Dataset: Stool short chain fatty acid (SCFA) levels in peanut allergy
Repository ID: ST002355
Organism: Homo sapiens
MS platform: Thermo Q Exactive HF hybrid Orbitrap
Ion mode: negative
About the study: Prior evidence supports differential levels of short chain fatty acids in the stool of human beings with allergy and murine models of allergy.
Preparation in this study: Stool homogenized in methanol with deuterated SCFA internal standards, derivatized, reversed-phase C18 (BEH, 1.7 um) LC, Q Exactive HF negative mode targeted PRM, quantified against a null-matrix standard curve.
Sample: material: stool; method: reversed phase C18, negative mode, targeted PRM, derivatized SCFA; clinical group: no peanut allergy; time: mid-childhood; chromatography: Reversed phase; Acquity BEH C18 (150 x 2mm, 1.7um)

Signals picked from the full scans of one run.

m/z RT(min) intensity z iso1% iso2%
252.089 6.54 1.4e4 - - -
187.039 6.54 1.2e4 - - -
261.074 6.54 1.2e4 - - -
194.988 6.54 9.6e3 - - -
307.116 6.55 1.1e4 - - -
174.996 6.55 1.1e4 - - -
187.873 6.55 1.1e4 - - -
196.921 6.55 1.0e4 - - -
202.928 6.55 1.0e4 - - -
361.873 6.55 9.1e3 - - -
242.079 6.56 9.6e3 - - -
212.982 6.56 9.6e3 - - -
187.888 6.56 8.1e3 - - -
286.095 6.56 1.1e4 - - -
331.933 6.57 1.4e4 - - -
180.060 6.57 1.5e4 - - -
151.025 6.57 1.2e4 - - -
171.030 6.57 1.2e4 - - -
282.084 6.57 1.1e4 - - -
265.085 6.58 1.4e4 - - -
308.127 6.58 1.3e4 - - -
194.093 6.58 1.3e4 - - -
184.036 6.58 1.2e4 - - -
156.077 6.58 1.2e4 - - -
159.893 6.58 1.2e4 - - -
172.867 6.58 1.0e4 - - -
283.106 6.58 9.6e3 - - -
194.076 6.58 1.2e4 - - -
174.914 6.58 1.2e4 - - -
195.060 6.58 1.1e4 - - -
268.105 6.59 1.0e4 - - -
217.962 6.59 8.9e3 - - -
252.110 6.60 1.8e4 - - -
181.051 6.60 1.3e4 - - -
275.126 6.60 1.2e4 - - -
208.960 6.60 1.2e4 - - -
173.023 6.60 1.1e4 - - -
267.848 6.60 1.2e4 - - -
187.873 6.60 1.1e4 - - -
212.982 6.60 1.1e4 - - -
182.921 6.61 2.8e4 - - -
172.941 6.61 9.2e3 - - -
343.906 6.61 9.1e3 - - -
176.951 6.61 1.3e4 - - -
237.888 6.62 1.0e4 - - -
314.101 6.62 1.5e4 - - -
267.110 6.62 1.4e4 - - -
272.090 6.62 1.4e4 - - -
313.106 6.62 1.4e4 - - -
308.100 6.62 1.2e4 - - -
244.120 6.62 1.2e4 - - -
180.052 6.62 1.1e4 - - -
206.076 6.62 1.1e4 - - -
249.110 6.62 1.1e4 - - -
290.090 6.63 1.5e4 - - -
229.874 6.63 1.2e4 - - -
202.928 6.63 8.8e3 - - -
214.109 6.63 1.3e4 - - -
172.072 6.63 1.3e4 - - -
151.025 6.63 1.2e4 - - -
284.090 6.63 1.1e4 - - -
420.841 6.63 9.5e3 - - -
234.158 6.63 9.4e3 - - -
153.049 6.64 1.3e4 - - -
209.104 6.64 1.1e4 - - -
277.877 6.64 9.0e3 - - -
349.938 6.64 1.4e4 - - -
240.928 6.64 1.2e4 - - -
174.996 6.64 1.1e4 - - -
322.887 6.64 9.7e3 - - -
216.013 6.65 1.4e4 - - -
264.935 6.65 1.1e4 - - -
292.872 6.65 9.0e3 - - -
152.977 6.65 8.5e3 - - -
266.116 6.66 1.2e4 - - -
205.867 6.66 1.5e4 - - -
326.137 6.66 1.1e4 - - -
180.060 6.66 1.1e4 - - -
233.984 6.67 1.3e4 - - -
210.940 6.67 1.3e4 - - -
183.088 6.68 1.3e4 - - -
254.917 6.68 1.3e4 - - -
317.101 6.68 1.2e4 - - -
492.181 6.68 2.8e4 - - -
189.923 6.68 1.5e4 - - -
252.903 6.68 1.2e4 - - -
174.914 6.68 1.1e4 - - -
250.887 6.68 1.0e4 - - -
284.127 6.69 1.3e4 - - -
153.868 6.69 1.0e4 - - -
206.057 6.69 3.9e4 - - -
245.115 6.69 2.0e4 - - -
342.131 6.69 2.0e4 - - -
179.046 6.69 2.0e4 - - -
288.110 6.69 1.9e4 - - -
165.030 6.69 1.8e4 - - -
225.078 6.69 1.7e4 - - -
290.090 6.69 1.6e4 - - -
161.035 6.69 1.6e4 - - -
205.084 6.69 1.6e4 - - -
